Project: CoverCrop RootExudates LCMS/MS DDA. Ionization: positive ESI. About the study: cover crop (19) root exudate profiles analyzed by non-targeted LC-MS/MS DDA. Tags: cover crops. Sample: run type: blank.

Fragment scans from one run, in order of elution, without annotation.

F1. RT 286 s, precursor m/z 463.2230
# LARGE (> 30 %)
349.183 283.274 365.285
# MEDIUM (5–30 %)
433.247 364.278 381.277 284.272 366.287 183.183 350.195 265.254 419.220 244.082 281.182 372.156 349.205 169.057 265.199 432.208 207.072 283.207 363.263

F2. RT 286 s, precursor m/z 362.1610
# LARGE (> 30 %)
153.105 173.081 178.122 261.143 157.052 262.154 263.158 196.119 259.029 281.152 127.057 219.151 121.102 304.132 204.104 112.111 305.134 207.112 319.153 279.072 280.159 149.088

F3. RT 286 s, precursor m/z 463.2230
# LARGE (> 30 %)
349.191 463.220 283.275 349.178 365.284
# MEDIUM (5–30 %)
283.287 284.283 363.281 265.274 253.092 281.190 265.258 137.106 98.097 265.133 433.253 289.180 138.057 350.195 359.181 331.181 359.116

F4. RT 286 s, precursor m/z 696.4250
# LARGE (> 30 %)
133.086 177.113 679.411 89.061
# MEDIUM (5–30 %)
221.138 680.414 175.101 87.045 219.125
# SMALL (≤ 5 %)
131.071 179.132 178.118 265.170 134.091

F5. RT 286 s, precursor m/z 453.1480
# LARGE (> 30 %)
305.157
# MEDIUM (5–30 %)
306.169
# SMALL (≤ 5 %)
306.155

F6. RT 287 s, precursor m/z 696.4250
# LARGE (> 30 %)
133.086 679.414 177.112 89.060 696.434
# MEDIUM (5–30 %)
680.415 221.138 177.125 175.101 397.246 134.088 178.115 87.044
# SMALL (≤ 5 %)
265.164 309.188 117.090 131.071

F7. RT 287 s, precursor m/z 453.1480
# LARGE (> 30 %)
305.157
# MEDIUM (5–30 %)
306.163

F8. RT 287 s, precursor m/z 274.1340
# LARGE (> 30 %)
98.025
# MEDIUM (5–30 %)
116.033 180.104 98.033 99.032 152.109 167.098 256.166 120.081 105.070 157.064 132.075 83.086 125.060 173.092 147.091 134.054
# SMALL (≤ 5 %)
137.102 147.076 259.099 80.014 119.046

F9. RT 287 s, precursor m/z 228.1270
# LARGE (> 30 %)
100.077 111.046 182.153
# MEDIUM (5–30 %)
182.164 110.059 128.072 155.065 55.063 183.154 101.083 131.073 147.094 183.163 210.145 82.073 171.091 100.112 211.127
# SMALL (≤ 5 %)
100.956 156.082 168.136 196.104

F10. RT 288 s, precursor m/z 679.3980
# LARGE (> 30 %)
133.086 89.060
# MEDIUM (5–30 %)
177.111 131.071 662.510 661.512 134.087 87.048
# SMALL (≤ 5 %)
134.094 131.080 221.151 90.072 558.272 175.100 473.068 670.259

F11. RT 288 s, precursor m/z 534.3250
# LARGE (> 30 %)
328.163 103.084 133.085 103.075 147.105 207.065 446.077 233.139 407.143 89.059 308.156 355.161 419.289 271.310 385.299 434.046 204.100 494.267 532.165 500.257 525.320
# MEDIUM (5–30 %)
135.115

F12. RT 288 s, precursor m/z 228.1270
# LARGE (> 30 %)
100.076 182.156 111.046
# MEDIUM (5–30 %)
110.062 83.049 128.070 83.084
# SMALL (≤ 5 %)
82.064 112.050 83.091 100.960 82.073 172.117

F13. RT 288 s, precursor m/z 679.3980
# LARGE (> 30 %)
133.085 177.110 89.060
# MEDIUM (5–30 %)
221.148 131.070 134.092 175.099 87.044 178.122
# SMALL (≤ 5 %)
500.152 513.300 87.050 662.505 679.391 265.168 117.090 209.179

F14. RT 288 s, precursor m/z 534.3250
# LARGE (> 30 %)
103.075 534.318 307.155 485.786 133.085 177.127 463.341 470.248 265.173 231.075 185.093 171.128 462.275 395.238 475.175 135.068 177.114 250.134 119.091 517.234 250.157 446.159

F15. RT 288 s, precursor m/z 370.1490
# LARGE (> 30 %)
352.214 343.148 215.059 196.131 267.091 272.174 288.100 198.055 298.219 252.069 187.117
# MEDIUM (5–30 %)
72.054 195.062 277.097 289.115 161.064 189.117 253.104 257.088 215.052 208.151 319.140

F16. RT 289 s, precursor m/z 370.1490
# LARGE (> 30 %)
166.120 259.095 112.113 165.135 353.241 139.047 168.130 215.055 271.116 218.178 370.146 111.041 270.147 99.014 186.109 214.131 352.220 126.986 207.154 312.087 141.103 143.090

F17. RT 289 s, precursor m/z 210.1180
# LARGE (> 30 %)
100.077 111.046
# MEDIUM (5–30 %)
182.157 82.068 83.087 128.130 83.093
# SMALL (≤ 5 %)
195.105 128.122 83.050 127.128 57.071 168.084 84.084

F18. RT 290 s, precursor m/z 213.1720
# LARGE (> 30 %)
199.137
# MEDIUM (5–30 %)
157.092 168.079 186.137 95.091 131.135 131.931 135.022 96.092 186.094 68.063 167.081 130.134 197.111 198.126 115.053 142.086 90.901 96.100 146.099 105.075 139.046

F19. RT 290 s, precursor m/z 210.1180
# LARGE (> 30 %)
100.076 111.044
# MEDIUM (5–30 %)
182.157 82.067 128.130 111.054 128.042 83.085 168.078 181.089
# SMALL (≤ 5 %)
93.071 195.106 67.042 83.045 57.072 101.076 127.124 168.142 82.061 128.120 195.099 83.071

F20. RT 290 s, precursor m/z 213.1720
# LARGE (> 30 %)
199.134 198.132 171.108 131.931 186.101
# MEDIUM (5–30 %)
168.085 184.113 156.083 185.115 185.124 170.094 145.060 167.081 196.114 173.112 95.086 134.095 152.050 178.167 186.090 77.041 114.095

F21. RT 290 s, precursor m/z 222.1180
# LARGE (> 30 %)
140.070 83.086 122.063
# MEDIUM (5–30 %)
98.097 81.068 112.084 154.080 166.078 107.078 122.103 140.031 122.054 143.120 98.092 94.060 103.054 205.063 122.962 95.049 137.144 204.205 95.056

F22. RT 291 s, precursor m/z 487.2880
# LARGE (> 30 %)
133.086 89.062
# MEDIUM (5–30 %)
99.081 470.289 470.258 373.112 300.121 388.234 111.049 236.998 466.751 143.107 304.004 110.065 342.178 134.085 319.000 166.018 231.173 295.147 434.236 335.109

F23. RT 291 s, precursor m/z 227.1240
# LARGE (> 30 %)
118.066 145.076
# MEDIUM (5–30 %)
145.084 146.077 119.068
# SMALL (≤ 5 %)
99.964

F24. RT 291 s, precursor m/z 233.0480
# LARGE (> 30 %)
151.124 69.046
# MEDIUM (5–30 %)
107.089 99.014 109.065 147.082 131.082 159.116 152.136 147.998 147.089 105.076 123.051 173.098 145.096 129.047 170.095 115.057 126.023 215.033 149.970 171.109

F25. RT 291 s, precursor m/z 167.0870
# LARGE (> 30 %)
84.960 91.056 82.054
# MEDIUM (5–30 %)
77.040 82.064 94.064 80.051 84.968 82.049 95.079 96.074 105.079 92.060 95.061 67.044 105.067 103.056 96.067 82.069 94.070 108.043 139.129

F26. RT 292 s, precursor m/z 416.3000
# LARGE (> 30 %)
334.250 317.217
# MEDIUM (5–30 %)
317.231 299.216 149.030 335.245 198.107 283.084 335.257 330.083 128.074 207.065
# SMALL (≤ 5 %)
287.179 316.192 372.251 263.125 138.030 165.092 237.085 271.150 334.845 293.149

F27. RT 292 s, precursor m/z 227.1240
# LARGE (> 30 %)
145.076 118.067
# MEDIUM (5–30 %)
145.085 146.080 211.131
# SMALL (≤ 5 %)
198.099 167.055 153.127 169.088 91.057 168.068 91.052

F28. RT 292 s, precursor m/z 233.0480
# LARGE (> 30 %)
69.047 151.123
# MEDIUM (5–30 %)
117.079 133.057 152.124 190.084 133.099 159.116 161.095 137.005 79.052 91.056 134.992 108.044 149.978 120.085 129.061 105.067
# SMALL (≤ 5 %)
160.033 103.052 132.929 144.002

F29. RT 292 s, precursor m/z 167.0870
# LARGE (> 30 %)
84.959 80.051 94.066 77.039 95.076 82.053 83.061 91.053 82.064
# MEDIUM (5–30 %)
127.055 91.060 95.057 84.966 83.054 93.049 103.057 67.046 95.092 80.066 95.062 139.052 127.049

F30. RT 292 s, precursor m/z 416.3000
# LARGE (> 30 %)
334.253 317.234 317.215
# MEDIUM (5–30 %)
175.030 343.198 403.100 336.272 300.198 340.202 399.188 218.952 399.071 335.254 185.039 203.131 227.147 339.105 149.031 157.061 207.165 371.222 398.166

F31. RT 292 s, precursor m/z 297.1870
# LARGE (> 30 %)
170.119 180.138 180.102 198.150 98.024
# MEDIUM (5–30 %)
155.119 88.039 237.196 83.086 100.112 215.143 237.206 197.129 171.121
# SMALL (≤ 5 %)
145.103 70.031 181.104 198.112 121.104 84.046

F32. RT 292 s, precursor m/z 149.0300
# LARGE (> 30 %)
77.039 105.033
# MEDIUM (5–30 %)
105.041 78.042

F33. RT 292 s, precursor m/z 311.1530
# LARGE (> 30 %)
254.215 156.109 105.035 229.111 293.200 172.142 168.006 229.102
# MEDIUM (5–30 %)
154.121 138.101 281.313 232.118 134.029 237.058 293.164 136.081 230.119 229.154 140.147 132.987 196.143 265.116

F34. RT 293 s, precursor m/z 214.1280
# LARGE (> 30 %)
199.136
# MEDIUM (5–30 %)
198.128 184.115 200.146 114.090
# SMALL (≤ 5 %)
143.095 186.127

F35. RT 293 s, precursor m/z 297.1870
# LARGE (> 30 %)
170.118 180.102 180.139 98.025
# MEDIUM (5–30 %)
198.150 155.118 88.039 237.197 215.137 83.089 100.112 197.127 238.202 169.131
# SMALL (≤ 5 %)
171.116 181.109 169.140 216.162 70.036 74.026 171.125 70.028

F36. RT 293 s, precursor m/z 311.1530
# LARGE (> 30 %)
254.214 154.126
# MEDIUM (5–30 %)
137.095 172.132 154.116 166.068 119.087 249.164 293.200 293.176 156.061 172.142 151.113 155.133 231.139 191.116 237.111 249.070 102.098 100.108 156.119 207.111

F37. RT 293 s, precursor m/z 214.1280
# LARGE (> 30 %)
199.136
# MEDIUM (5–30 %)
198.129 186.129 200.142 200.133
# SMALL (≤ 5 %)
157.098 170.100 184.116 98.031

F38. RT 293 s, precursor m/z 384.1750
# LARGE (> 30 %)
112.112 165.017 268.165 243.019 113.118 208.207 322.204 292.147 103.047 285.133 201.000 302.064 324.102 173.011 114.098 240.055 367.261 124.058 133.093 173.096 311.315 111.040

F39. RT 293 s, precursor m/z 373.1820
# LARGE (> 30 %)
373.185 89.062 133.089 333.067 292.161 291.179
# MEDIUM (5–30 %)
239.116 291.195 333.149 144.069 201.063 291.166 221.142 329.231 356.294 239.150 282.116 177.107 256.078 151.078 333.123 299.971

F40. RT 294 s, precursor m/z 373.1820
# LARGE (> 30 %)
89.058 274.153 133.087 350.734
# MEDIUM (5–30 %)
149.029 237.172 133.094 122.039 177.119 273.169 117.093 154.082 69.034 90.064 274.167 274.235 244.111 356.247 148.085 230.161 275.146 124.041

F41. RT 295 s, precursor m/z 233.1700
# LARGE (> 30 %)
151.123 69.045
# SMALL (≤ 5 %)
83.087

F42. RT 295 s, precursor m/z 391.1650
# LARGE (> 30 %)
391.163 219.085 309.187 351.161 113.126 351.181 204.067 122.098 362.697 149.026 374.215 112.115 217.123 133.081 215.054 303.148 304.224 341.257 289.152 199.069 350.164 125.090

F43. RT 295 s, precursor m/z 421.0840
# LARGE (> 30 %)
207.066 149.024
# MEDIUM (5–30 %)
229.048
# SMALL (≤ 5 %)
169.049

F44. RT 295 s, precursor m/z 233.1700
# LARGE (> 30 %)
151.123 69.045
# MEDIUM (5–30 %)
152.128

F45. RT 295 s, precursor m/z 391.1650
# LARGE (> 30 %)
323.108 373.207 258.159 331.118 144.091 181.112 118.022 234.069 335.111 116.044 338.191 119.079 137.063 140.038 233.077 242.045 271.089 174.084 205.097 215.052 275.110 248.092

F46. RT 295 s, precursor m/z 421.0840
# LARGE (> 30 %)
207.066 149.025 229.048
# MEDIUM (5–30 %)
171.008 363.067
# SMALL (≤ 5 %)
247.060 169.047

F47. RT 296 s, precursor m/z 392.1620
# LARGE (> 30 %)
273.095 215.054 335.110
# MEDIUM (5–30 %)
199.086 174.092 273.113 374.051 111.046 374.211 347.167 79.061 166.093 165.089 310.859 279.153 236.136 313.210 331.157 241.059 250.133 310.144 297.180

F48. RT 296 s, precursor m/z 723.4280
# LARGE (> 30 %)
133.087 89.060
# MEDIUM (5–30 %)
177.118 177.109 89.066 706.302 659.336 177.103 131.074 89.053 547.357 714.297 707.286
# SMALL (≤ 5 %)
365.203 134.088 525.019 87.044 547.156 175.100 221.136 319.979 559.173

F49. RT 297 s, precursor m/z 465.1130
# LARGE (> 30 %)
365.121
# MEDIUM (5–30 %)
298.103 343.088 366.136 149.028 192.121 363.229 140.147 401.186 332.215 448.957 277.086 447.228 341.990 193.102 255.092 421.216 291.041 364.083 422.311 429.211 343.077

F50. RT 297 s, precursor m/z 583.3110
# LARGE (> 30 %)
344.174 124.044 502.178 566.311 540.234 125.105 307.159 311.202 548.271 459.934 365.936 483.121 434.215 525.741 338.169 471.157 433.171 483.943 565.223 86.097 472.273 340.159

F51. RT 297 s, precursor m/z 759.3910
# LARGE (> 30 %)
759.400
# SMALL (≤ 5 %)
398.141 488.257 461.154 403.201 671.275 732.769 228.125 757.367 427.273 716.380 619.046 742.228 409.003 742.289 323.111 618.896 674.989 661.320 662.299 666.073 707.348

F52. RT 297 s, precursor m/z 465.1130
# LARGE (> 30 %)
365.119 231.042 349.126 406.099 377.257 448.216 265.110 126.134 314.090 193.060 448.149 149.020 401.217 207.076 145.108 421.186 240.950 227.058 257.082 422.214 232.990 288.016

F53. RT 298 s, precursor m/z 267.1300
# LARGE (> 30 %)
185.085
# MEDIUM (5–30 %)
69.044 186.090
# SMALL (≤ 5 %)
151.125 93.070 167.072 119.087

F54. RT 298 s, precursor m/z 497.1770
# LARGE (> 30 %)
349.184
# MEDIUM (5–30 %)
350.190

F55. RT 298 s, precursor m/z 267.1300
# LARGE (> 30 %)
185.085
# MEDIUM (5–30 %)
69.042 151.124 69.047 69.051 186.084
# SMALL (≤ 5 %)
83.086 107.087 119.090 151.116

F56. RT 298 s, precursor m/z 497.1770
# LARGE (> 30 %)
349.185
# MEDIUM (5–30 %)
350.188

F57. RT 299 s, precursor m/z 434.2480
# LARGE (> 30 %)
236.151 416.264 416.282
# MEDIUM (5–30 %)
434.248 144.100 329.147 417.266 255.275 237.163 112.115 374.213 338.064
# SMALL (≤ 5 %)
331.102 391.211 144.115 123.045 362.143 417.289 255.156 121.033 354.077 207.063

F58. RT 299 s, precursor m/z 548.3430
# LARGE (> 30 %)
133.084 133.093 89.067 89.061 177.107
# MEDIUM (5–30 %)
531.341 177.116 435.328 99.081 492.270 134.090 462.165 143.112 431.197 239.148 151.098 309.665 512.089 400.387 403.138 532.282 283.167

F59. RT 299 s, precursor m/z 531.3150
# LARGE (> 30 %)
133.088 89.060
# MEDIUM (5–30 %)
177.114 151.098 428.286 99.084 204.125 207.067 514.212 155.074 431.250 389.178 261.158 391.151 369.221 522.227 137.102 183.111
# SMALL (≤ 5 %)
490.048 293.205 450.902 231.102

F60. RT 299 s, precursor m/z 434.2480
# LARGE (> 30 %)
416.260 236.148 236.161 417.271
# MEDIUM (5–30 %)
416.275 344.173 237.158 130.058 276.195 321.088 228.115 144.101 288.200 271.158 417.196 125.066 200.136 237.052 255.294 257.143 341.043 368.255
